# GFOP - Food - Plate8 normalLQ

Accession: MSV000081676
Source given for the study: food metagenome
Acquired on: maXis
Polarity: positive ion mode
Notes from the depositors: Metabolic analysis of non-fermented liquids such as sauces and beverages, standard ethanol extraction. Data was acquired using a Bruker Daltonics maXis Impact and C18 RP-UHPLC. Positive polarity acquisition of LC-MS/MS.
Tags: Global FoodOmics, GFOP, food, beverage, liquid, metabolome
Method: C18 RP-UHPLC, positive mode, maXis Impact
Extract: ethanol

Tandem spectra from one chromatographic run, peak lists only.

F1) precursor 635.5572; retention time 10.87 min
[632.4592, 100] [632.9601, 75] [85.1033, 67] [327.3309, 54] [633.4601, 35] [141.1659, 33] [103.0780, 33] [155.1823, 31] [113.1349, 28] [97.1031, 28] [99.1191, 27] [225.2619, 27] [269.2896, 26] [127.1504, 23] [117.0937, 23] [71.0882, 21] [133.0877, 19] [169.1966, 19] [111.1184, 17] [87.0831, 14] [83.0883, 13] [385.3745, 12] [328.3336, 12] [177.1180, 10] [175.1359, 10] [633.9647, 10] [226.2625, 8] [125.1349, 8]

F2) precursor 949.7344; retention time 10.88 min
[949.7337, 100]

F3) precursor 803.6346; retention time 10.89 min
[803.6346, 100] [804.0135, 1]

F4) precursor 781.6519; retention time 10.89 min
[299.2989, 100] [197.2293, 53] [357.3418, 34] [103.0772, 33] [241.2566, 30] [85.1031, 26] [127.1499, 24] [141.1658, 24] [300.3021, 22] [113.1343, 19] [117.0931, 16] [99.1187, 14] [155.1820, 12] [87.0823, 11] [111.1189, 11] [175.1350, 10] [71.0877, 10] [358.3449, 9] [97.1029, 9] [198.2329, 8] [125.1343, 7] [242.2593, 6] [145.1244, 5] [139.1502, 4]

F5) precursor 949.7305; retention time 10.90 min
[949.7314, 100]

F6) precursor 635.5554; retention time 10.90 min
[632.4565, 100] [632.9582, 75] [633.4615, 35] [633.9608, 10] [85.1028, 9] [117.0934, 8] [327.3302, 6] [133.0873, 5] [99.1175, 5]

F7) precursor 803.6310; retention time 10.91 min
[803.6318, 100] [804.0109, 1]

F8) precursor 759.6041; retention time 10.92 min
[759.6049, 100]

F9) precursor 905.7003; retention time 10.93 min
[905.7008, 100]

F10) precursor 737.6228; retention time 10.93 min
[89.0612, 100] [313.3134, 84] [371.3554, 71] [131.1083, 49] [147.1032, 47] [85.1026, 28] [314.3171, 23] [225.2603, 22] [372.3595, 21] [117.0918, 19] [141.1647, 19] [127.1499, 18] [155.1808, 18] [97.1035, 14] [71.0875, 13] [111.1192, 13] [87.0450, 13] [99.1180, 12] [113.1350, 12] [129.0931, 11] [169.1979, 11] [175.1351, 10] [103.0775, 10] [83.0877, 6] [183.2134, 6] [269.2878, 6] [226.2609, 5] [107.0719, 5]

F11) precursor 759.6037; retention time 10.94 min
[759.6037, 100]

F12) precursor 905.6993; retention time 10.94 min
[905.6997, 100]

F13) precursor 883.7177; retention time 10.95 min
[285.2816, 100] [343.3239, 84] [89.0610, 59] [131.1078, 40] [147.1030, 29] [197.2282, 22] [286.2850, 19] [344.3275, 19] [117.0923, 16] [85.1026, 15] [141.1652, 14] [127.1495, 14] [175.1343, 11] [113.1339, 10] [99.1181, 8] [401.3666, 8] [155.1813, 7] [241.2542, 7] [313.3131, 6] [111.1180, 6] [129.0926, 6] [87.0453, 6] [71.0875, 5] [233.1762, 5] [97.1022, 5] [125.1331, 4]

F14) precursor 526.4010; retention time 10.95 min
[89.0614, 100] [453.3590, 63] [285.2805, 45] [177.1150, 44] [257.2487, 28] [511.4049, 28] [131.1084, 27] [315.2948, 26] [505.3398, 26] [133.0870, 25] [117.0919, 24] [85.1029, 20] [317.1963, 20] [401.2561, 19] [215.1256, 19] [197.2292, 18] [375.2430, 17] [454.3641, 17] [71.0868, 17] [431.2638, 16] [373.2232, 16] [441.3222, 15] [273.1686, 14] [471.3709, 13] [87.0458, 12] [111.1182, 12] [127.1495, 11] [331.2143, 10]

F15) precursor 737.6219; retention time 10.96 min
[313.3128, 100] [89.0615, 99] [371.3561, 71] [85.1030, 50] [131.1078, 48] [147.1027, 45] [117.0921, 26] [225.2601, 25] [113.1332, 24] [155.1811, 22] [314.3181, 22] [127.1494, 20] [141.1657, 19] [71.0872, 18] [99.1178, 17] [87.0456, 15] [175.1351, 14] [372.3583, 14] [169.1974, 13] [111.1180, 12] [255.2694, 12] [103.0761, 11] [97.1022, 10] [129.0929, 10] [197.2287, 9] [183.2140, 8] [269.2859, 8] [125.1326, 7]

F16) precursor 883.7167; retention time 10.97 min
[285.2813, 100] [343.3236, 90] [89.0612, 72] [131.1076, 44] [147.1029, 32] [197.2283, 23] [344.3270, 22] [286.2848, 21] [117.0924, 18] [85.1026, 17] [141.1653, 15] [127.1490, 14] [113.1339, 11] [175.1348, 11] [99.1180, 10] [155.1809, 8] [71.0873, 8] [241.2541, 8] [401.3666, 8] [111.1180, 7] [97.1022, 7] [129.0923, 7] [87.0457, 6] [313.3110, 5] [233.1773, 5] [107.0712, 4]

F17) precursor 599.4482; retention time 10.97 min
[289.1651, 100] [345.1922, 48] [413.2904, 47] [177.1132, 42] [89.0612, 40] [427.3080, 36] [399.2728, 33] [257.2491, 29] [117.0916, 27] [133.0868, 24] [559.4220, 21] [385.2610, 20] [501.3792, 19] [425.3294, 19] [85.1022, 18] [403.2368, 17] [541.4113, 16] [285.2830, 16] [127.1497, 14] [599.4564, 14] [329.3077, 13] [347.2091, 13] [290.1681, 13] [255.1591, 12] [169.1983, 12] [113.1338, 12] [175.1362, 11] [131.1077, 11]

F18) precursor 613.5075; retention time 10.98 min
[613.5073, 100] [610.4394, 15] [610.9413, 11] [611.4423, 5] [611.9448, 1]

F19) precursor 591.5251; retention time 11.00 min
[588.4262, 100] [588.9274, 81] [589.4290, 35] [85.1026, 23] [117.0919, 11] [589.9294, 10] [71.0872, 7] [133.0871, 7] [99.1181, 6] [225.2608, 6] [113.1331, 6] [127.1502, 6] [341.3463, 6] [89.0608, 5] [155.1805, 5] [141.1644, 5] [177.1125, 5] [169.1961, 4] [175.1346, 4]

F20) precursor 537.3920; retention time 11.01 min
[537.3912, 100] [89.0614, 1]

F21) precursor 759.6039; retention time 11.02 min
[759.6038, 100] [759.9717, 1]

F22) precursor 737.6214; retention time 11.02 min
[117.0922, 100] [85.1027, 99] [313.3134, 96] [255.2706, 81] [197.2286, 80] [127.1491, 48] [141.1654, 46] [113.1336, 42] [71.0873, 38] [175.1351, 35] [99.1180, 33] [155.1810, 29] [314.3167, 25] [256.2737, 14] [97.1024, 14] [233.1766, 13] [198.2320, 12] [371.3560, 11] [99.0821, 10] [101.0973, 10] [115.0763, 9] [111.1184, 8] [125.1335, 8] [59.0532, 7] [86.1071, 7] [159.1394, 7] [118.0965, 7] [251.1879, 6]

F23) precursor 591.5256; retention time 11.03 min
[588.4267, 100] [588.9285, 79] [589.4299, 33] [589.9308, 9] [85.1027, 8] [117.0924, 5]

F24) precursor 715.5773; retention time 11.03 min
[715.5767, 100]

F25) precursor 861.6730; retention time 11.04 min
[861.6730, 100]

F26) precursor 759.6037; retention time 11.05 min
[759.6042, 100] [759.9725, 1] [760.0667, 1]

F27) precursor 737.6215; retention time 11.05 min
[117.0922, 100] [313.3135, 99] [85.1030, 94] [197.2282, 87] [255.2707, 77] [141.1652, 53] [127.1494, 45] [71.0873, 38] [113.1338, 37] [155.1808, 35] [99.1186, 35] [175.1345, 27] [314.3169, 25] [256.2744, 16] [198.2318, 15] [233.1777, 14] [111.1185, 11] [371.3568, 10] [115.0768, 10] [97.1028, 9] [86.1068, 8] [99.0820, 8] [125.1340, 8] [118.0956, 8] [251.1882, 8] [59.0531, 7] [142.1683, 7] [101.0976, 7]

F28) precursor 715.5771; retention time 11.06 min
[715.5772, 100]

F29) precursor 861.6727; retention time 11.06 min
[861.6730, 100]

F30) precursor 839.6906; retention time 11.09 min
[299.2973, 100] [197.2283, 44] [357.3406, 35] [103.0764, 27] [241.2548, 26] [300.3010, 22] [141.1651, 21] [127.1496, 18] [85.1024, 17] [113.1337, 14] [117.0925, 11] [175.1342, 10] [99.1182, 10] [155.1801, 10] [358.3428, 10] [87.0817, 9] [111.1181, 8] [97.1022, 7] [198.2315, 7] [125.1340, 7] [71.0877, 6] [242.2577, 5] [145.1235, 5] [83.0872, 4]
